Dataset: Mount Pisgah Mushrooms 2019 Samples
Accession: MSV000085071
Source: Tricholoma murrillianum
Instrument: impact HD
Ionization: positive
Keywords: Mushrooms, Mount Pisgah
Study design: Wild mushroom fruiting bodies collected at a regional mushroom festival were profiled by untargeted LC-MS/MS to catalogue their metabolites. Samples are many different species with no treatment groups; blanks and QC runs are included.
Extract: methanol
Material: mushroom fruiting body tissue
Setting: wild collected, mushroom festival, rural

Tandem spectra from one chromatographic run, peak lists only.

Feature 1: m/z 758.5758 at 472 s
184.0552 (100), 185.0589 (9), 310.2990 (7), 328.3117 (12), 339.2881 (4), 500.3891 (5), 601.5227 (3), 603.5347 (12), 604.5360 (4), 671.5214 (8), 740.6296 (3), 756.5309 (9), 756.6147 (4), 757.0285 (5)

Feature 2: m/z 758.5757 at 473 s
184.0549 (100), 185.0569 (9), 310.2991 (3), 328.3087 (7), 500.3938 (4), 603.5382 (8), 604.5349 (7), 671.5198 (7), 756.5312 (10), 757.0328 (7), 758.5706 (14)

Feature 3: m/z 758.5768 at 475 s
124.9763 (4), 184.0551 (100), 185.0572 (8), 310.2975 (9), 328.3132 (7), 329.3197 (3), 498.3739 (3), 575.5070 (4), 601.5119 (5), 603.5327 (13), 604.5420 (6), 671.5233 (8), 672.5275 (4), 756.5335 (20), 757.0353 (21)

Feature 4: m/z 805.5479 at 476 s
146.9613 (15), 206.0038 (2), 463.2207 (2), 525.3018 (6), 535.2889 (9), 536.2841 (2), 537.2858 (2), 601.5278 (5), 623.4972 (5), 624.5138 (4), 629.5161 (4), 747.4976 (4), 748.5091 (3), 765.4493 (3), 766.4598 (2), 767.4569 (2), 803.6493 (2), 805.5494 (100)

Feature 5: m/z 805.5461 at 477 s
146.9593 (48), 154.1081 (6), 206.0031 (14), 439.2170 (7), 525.3004 (13), 535.2808 (15), 601.5146 (10), 602.5145 (9), 623.4939 (22), 624.5002 (17), 719.4568 (7), 747.4921 (30), 748.5020 (11), 766.4388 (6), 802.5950 (6), 802.6450 (6), 803.6564 (12), 805.5518 (100)

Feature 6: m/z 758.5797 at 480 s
184.0553 (100), 185.0581 (7), 236.1339 (7), 310.2990 (7), 328.3112 (17), 329.3143 (4), 474.3520 (4), 498.3821 (7), 500.3833 (7), 603.5308 (10), 604.5389 (5), 622.5472 (4), 671.5236 (14), 672.5275 (4), 722.6210 (4), 756.5261 (6), 757.0402 (8), 758.5821 (18)

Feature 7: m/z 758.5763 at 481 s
184.0553 (100), 310.3052 (8), 328.3097 (15), 329.3176 (5), 500.3866 (4), 501.3990 (5), 575.5017 (6), 601.5232 (4), 603.5336 (15), 604.5385 (9), 622.5295 (8), 623.5460 (4), 671.5228 (13), 672.5307 (10), 684.5557 (5), 722.6070 (4), 723.6192 (4), 740.6263 (5)

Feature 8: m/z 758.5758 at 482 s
124.9775 (4), 184.0551 (100), 185.0588 (6), 310.3020 (7), 328.3105 (18), 456.3420 (5), 474.3495 (5), 480.3726 (5), 500.3892 (6), 601.5196 (6), 603.5282 (10), 604.5403 (6), 622.5402 (5), 671.5151 (10), 672.5295 (6), 673.5258 (4), 755.5571 (4), 758.5781 (15)

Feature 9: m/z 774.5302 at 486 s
80.9188 (7), 115.0860 (6), 116.0456 (12), 123.0942 (8), 225.2085 (7), 263.2258 (7), 311.1438 (7), 561.4843 (100), 562.4929 (34), 563.5034 (7), 661.5388 (6), 713.6456 (5), 739.4372 (23), 740.4261 (7), 771.6320 (7)

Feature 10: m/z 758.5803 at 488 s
101.0449 (4), 184.0551 (100), 236.1295 (4), 310.2992 (10), 328.3105 (25), 329.3109 (10), 498.3726 (6), 500.4057 (5), 603.5325 (16), 604.5300 (5), 604.5636 (5), 671.5191 (22), 672.5252 (10), 722.6076 (5), 723.6198 (5), 741.6270 (4), 755.4633 (5), 755.5892 (5)

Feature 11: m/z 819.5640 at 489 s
263.2236 (1), 535.2861 (9), 536.2852 (4), 539.3212 (5), 540.3198 (2), 643.5335 (4), 644.5353 (1), 692.6170 (1), 758.6016 (1), 816.5173 (1), 817.5790 (2), 819.5641 (100)

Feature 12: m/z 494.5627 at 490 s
270.2962 (4), 494.5625 (100)
